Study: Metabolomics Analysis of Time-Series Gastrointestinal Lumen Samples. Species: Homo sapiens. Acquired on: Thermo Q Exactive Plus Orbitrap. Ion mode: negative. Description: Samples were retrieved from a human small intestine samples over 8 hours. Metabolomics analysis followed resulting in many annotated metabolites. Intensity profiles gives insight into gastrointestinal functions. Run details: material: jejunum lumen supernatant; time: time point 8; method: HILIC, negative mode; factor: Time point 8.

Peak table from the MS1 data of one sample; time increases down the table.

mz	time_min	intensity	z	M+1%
129.018	5.43	1.0e5	-	-
100.932	5.43	4.6e5	-	-
221.083	5.43	1.8e5	-	-
293.104	5.43	1.4e5	1	14
226.995	5.43	1.3e5	-	-
84.007	5.43	1.3e5	-	-
399.166	5.43	1.1e5	-	-
134.864	5.44	6.2e5	-	-
297.118	5.44	3.0e5	1	13
351.092	5.44	2.3e5	1	15
341.063	5.44	2.1e5	1	10
239.076	5.44	2.0e5	1	8
287.089	5.44	1.5e5	1	12
588.329	5.44	1.4e5	1	34
119.033	5.44	1.3e5	-	-
275.113	5.44	1.1e5	1	14
136.861	5.45	2.4e5	-	-
305.087	5.45	9.2e4	-	-
566.345	5.46	1.6e5	1	36
165.075	5.46	4.4e5	1	6
497.287	5.46	2.8e5	-	-
191.018	5.46	2.1e5	1	9
119.033	5.46	2.0e5	-	-
201.052	5.46	1.7e5	-	-
165.018	5.46	8.9e4	-	-
211.081	5.47	1.4e5	1	20
195.810	5.47	1.5e5	-	-
160.840	5.47	2.6e5	-	-
162.838	5.47	2.2e5	-	-
197.807	5.47	1.7e5	-	-
255.821	5.47	1.4e5	-	-
257.818	5.47	1.3e5	-	-
300.637	5.47	1.3e5	2	39
167.835	5.48	2.4e5	-	-
171.830	5.48	1.3e5	-	-
100.932	5.48	5.3e5	-	-
169.832	5.48	2.9e5	-	-
564.328	5.48	2.0e5	1	30
134.893	5.48	1.3e5	-	-
498.070	5.48	1.0e5	-	-
499.494	5.49	1.1e5	-	-
132.866	5.49	5.9e5	-	-
65.013	5.49	2.2e5	-	-
495.234	5.50	1.1e5	-	-
566.276	5.51	1.1e5	-	-
498.073	5.52	3.3e5	-	-
132.866	5.52	5.9e5	-	-
540.330	5.52	3.9e5	1	27
498.493	5.52	4.7e5	1	30
100.932	5.52	5.3e5	-	-
246.074	5.52	2.0e5	2	30
499.095	5.52	1.3e5	-	-
124.575	5.53	6.6e5	-	-
124.822	5.53	4.0e5	-	-
124.825	5.53	1.9e5	-	-
499.257	5.53	1.9e5	-	-
499.078	5.54	1.3e5	-	-
480.277	5.54	1.1e5	-	-
483.273	5.55	1.0e5	-	-
464.300	5.55	2.9e5	1	28
496.273	5.56	4.1e5	1	30
339.092	5.56	1.8e5	1	11
297.118	5.56	1.5e5	1	15
169.832	5.56	1.3e5	-	-
309.082	5.57	9.6e4	-	-
132.866	5.57	6.9e5	-	-
554.345	5.57	6.6e5	1	26
100.932	5.57	4.1e5	-	-
248.095	5.57	4.1e5	1	12
164.056	5.57	4.0e5	1	7
112.984	5.57	2.5e5	-	-
554.314	5.57	1.8e5	1	38
90.026	5.57	9.2e4	-	-
119.033	5.58	2.6e5	-	-
115.019	5.58	1.8e5	-	-
61.987	5.58	1.1e5	-	-
293.629	5.59	5.6e5	2	30
60.037	5.60	3.2e5	-	-
564.329	5.60	6.3e5	1	29
189.033	5.60	9.2e4	-	-
480.308	5.61	1.9e5	1	28
60.037	5.62	4.7e5	-	-
248.079	5.62	2.8e5	2	26
65.013	5.62	1.9e5	-	-
135.082	5.62	1.4e5	-	-
530.301	5.62	1.3e5	1	20
60.038	5.62	1.3e5	-	-
60.148	5.62	1.3e5	-	-
463.234	5.62	4.0e5	1	27
392.231	5.62	1.6e5	1	25
327.107	5.62	1.1e5	-	-
356.254	5.63	4.2e5	1	21
154.035	5.63	2.4e5	-	-
497.166	5.63	1.1e5	1	27
484.273	5.63	1.1e5	1	36
292.621	5.63	2.5e5	2	34
286.621	5.63	1.9e5	2	34
538.313	5.64	5.7e5	1	30
184.071	5.64	9.5e4	-	-
507.222	5.65	4.7e5	1	29
